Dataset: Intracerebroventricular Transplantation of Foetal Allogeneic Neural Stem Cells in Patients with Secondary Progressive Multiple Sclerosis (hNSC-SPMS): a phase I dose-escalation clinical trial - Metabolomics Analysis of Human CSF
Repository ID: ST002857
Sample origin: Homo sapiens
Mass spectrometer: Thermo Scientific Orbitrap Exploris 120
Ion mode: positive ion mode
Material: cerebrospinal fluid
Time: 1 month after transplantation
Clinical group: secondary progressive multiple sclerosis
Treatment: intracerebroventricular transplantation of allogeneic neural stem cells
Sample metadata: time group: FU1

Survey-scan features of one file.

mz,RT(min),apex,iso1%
248.902,1.65,5.1e4,-
108.518,1.65,1.5e5,-
317.900,1.65,1.1e5,-
258.404,1.65,8.6e4,-
190.988,1.65,7.4e4,-
125.071,1.66,5.1e4,-
90.507,1.66,4.3e5,-
170.096,1.66,1.4e5,-
99.014,1.66,1.3e5,-
255.876,1.66,9.7e4,-
203.086,1.67,1.8e5,-
154.967,1.67,9.4e4,-
119.528,1.67,8.5e4,-
140.987,1.68,8.0e4,-
331.885,1.68,7.7e4,-
203.081,1.69,1.8e5,-
259.894,1.69,7.3e4,-
90.008,1.69,7.2e4,-
100.014,1.70,1.5e5,-
161.970,1.70,5.6e4,-
494.812,1.70,7.6e4,-
508.828,1.70,5.4e4,-
217.425,1.70,5.0e4,-
200.972,1.71,4.5e5,7
184.986,1.71,2.9e5,-
203.972,1.71,7.0e4,-
177.477,1.71,7.0e4,-
262.857,1.71,5.4e4,-
174.977,1.71,1.8e5,-
126.055,1.71,1.1e5,-
187.957,1.71,1.1e5,-
99.044,1.71,8.2e4,-
142.967,1.71,6.5e4,-
258.887,1.72,5.8e5,-
159.962,1.72,3.3e5,-
137.988,1.72,2.8e5,-
148.958,1.72,2.8e5,-
170.469,1.72,1.9e5,-
286.882,1.72,1.7e5,-
96.961,1.72,1.6e5,-
91.505,1.72,1.6e5,-
292.877,1.72,1.5e5,-
194.118,1.72,1.4e5,-
370.835,1.72,1.1e5,-
99.014,1.72,1.1e5,-
157.964,1.72,1.1e5,-
280.868,1.72,1.1e5,-
284.911,1.72,8.6e4,-
145.929,1.72,8.5e4,-
241.884,1.72,8.4e4,-
150.456,1.72,8.0e4,-
182.962,1.72,7.9e4,-
253.908,1.72,7.5e4,-
181.951,1.72,7.5e4,-
201.008,1.72,7.4e4,-
256.892,1.72,5.8e4,-
304.885,1.72,5.1e4,-
155.003,1.72,5.0e4,-
204.967,1.72,6.1e5,6
128.951,1.72,4.1e5,-
184.961,1.72,3.7e5,-
227.983,1.72,2.9e5,-
301.888,1.72,1.8e5,-
169.977,1.72,1.8e5,-
163.940,1.72,1.6e5,-
467.801,1.72,1.5e5,-
195.993,1.72,1.4e5,-
117.935,1.72,1.4e5,-
150.458,1.72,1.2e5,-
293.855,1.72,1.1e5,-
135.945,1.72,1.1e5,-
325.347,1.72,1.0e5,-
172.996,1.72,1.0e5,-
197.993,1.72,9.5e4,-
146.961,1.72,9.2e4,-
254.949,1.72,8.3e4,-
353.833,1.72,8.2e4,-
230.982,1.72,7.6e4,-
218.994,1.72,7.2e4,-
177.972,1.72,6.7e4,-
189.008,1.72,6.3e4,-
112.976,1.72,5.5e4,-
159.463,1.72,5.5e4,-
217.998,1.72,5.4e4,-
159.959,1.72,5.0e4,-
205.962,1.73,1.5e5,-
131.974,1.73,1.2e5,-
178.991,1.73,6.3e4,-
184.485,1.73,5.5e4,-
240.181,1.73,1.2e5,-
124.039,1.73,9.6e4,-
327.253,1.73,6.0e4,-
87.044,1.73,5.1e4,-
103.039,1.74,1.8e5,-
247.167,1.74,1.6e5,-
252.073,1.74,1.8e5,-
99.014,1.74,1.1e5,-
173.078,1.74,8.3e4,-
109.515,1.74,6.4e4,-
74.096,1.75,6.0e5,-
220.118,1.75,9.0e4,-
233.100,1.75,7.2e4,-
131.904,1.75,5.2e4,-
110.522,1.75,5.9e4,-
100.112,1.75,5.3e4,-
219.107,1.76,3.2e5,-
232.154,1.76,2.5e5,-
166.086,1.76,8.6e4,-
90.008,1.76,6.2e4,-
277.126,1.76,3.7e5,-
173.128,1.76,3.6e5,-
298.000,1.76,1.4e5,-
325.994,1.76,6.6e4,-
247.115,1.77,2.0e5,-
195.110,1.77,1.4e5,-
232.980,1.77,1.2e5,-
174.113,1.77,6.5e4,-
157.084,1.77,5.8e5,-
298.097,1.77,4.1e5,-
247.129,1.77,2.9e5,-
136.112,1.77,1.5e5,-
166.084,1.77,1.3e5,-
127.075,1.77,5.2e4,-
229.155,1.77,5.0e4,-
277.105,1.78,2.1e5,-
259.014,1.78,8.6e4,-
316.197,1.78,7.7e4,-
187.094,1.78,3.5e5,-
271.227,1.78,3.3e5,-
275.110,1.78,2.8e5,-
152.107,1.78,2.4e5,-
201.073,1.78,2.3e5,-
321.152,1.78,1.5e5,-
156.991,1.78,1.4e5,-
149.953,1.78,1.4e5,-
99.014,1.78,1.3e5,-
121.966,1.78,1.2e5,-
110.522,1.78,1.1e5,-
151.950,1.78,7.3e4,-
101.060,1.78,7.2e4,-
144.102,1.78,6.1e4,-
200.991,1.78,5.5e4,-
880.603,1.79,1.9e5,-
880.436,1.79,1.7e5,-
159.092,1.79,1.6e5,-
146.060,1.79,1.3e5,-
115.076,1.79,8.5e4,-
157.989,1.79,7.5e4,-
229.105,1.79,6.2e4,-
169.097,1.79,5.9e4,-
112.519,1.79,5.7e4,-
173.081,1.79,5.4e4,-
139.988,1.79,5.3e4,-
259.154,1.79,5.1e4,-
328.233,1.79,4.4e5,-
140.068,1.79,4.2e5,-
215.089,1.79,2.6e5,-
182.069,1.79,2.4e5,-
203.054,1.79,2.4e5,-
115.964,1.79,1.8e5,-
171.113,1.79,8.8e4,-
117.960,1.79,8.0e4,-
90.008,1.79,7.3e4,-
155.070,1.79,6.6e4,-
187.096,1.79,5.8e4,-
213.123,1.79,4.9e4,-
319.136,1.79,2.2e5,-
295.129,1.79,1.8e5,-
244.154,1.79,1.7e5,-
174.128,1.79,8.2e4,-
83.061,1.79,8.0e4,-
158.986,1.79,8.0e4,-
192.976,1.79,7.3e4,-
163.034,1.79,6.3e4,-
123.964,1.79,5.9e4,-
210.111,1.79,5.6e4,-
174.029,1.79,5.5e4,-
158.096,1.80,4.0e5,-
154.990,1.80,2.9e5,-
303.999,1.80,2.2e5,-
158.118,1.80,1.9e5,-
190.979,1.80,1.5e5,-
227.125,1.80,1.1e5,-
112.520,1.80,8.3e4,-
169.086,1.80,7.0e4,-
113.060,1.80,5.5e4,-
183.099,1.80,5.8e5,-
246.170,1.80,5.5e5,-
157.084,1.80,5.1e5,-
150.128,1.80,1.5e5,-
114.074,1.80,1.4e5,-
143.107,1.80,1.2e5,-
135.102,1.80,1.2e5,-
145.986,1.80,6.8e4,-
169.035,1.80,5.1e4,-
273.131,1.80,5.1e4,-
167.107,1.80,5.1e4,-
211.094,1.80,4.9e4,-
388.254,1.81,7.6e5,-
393.210,1.81,7.0e5,-
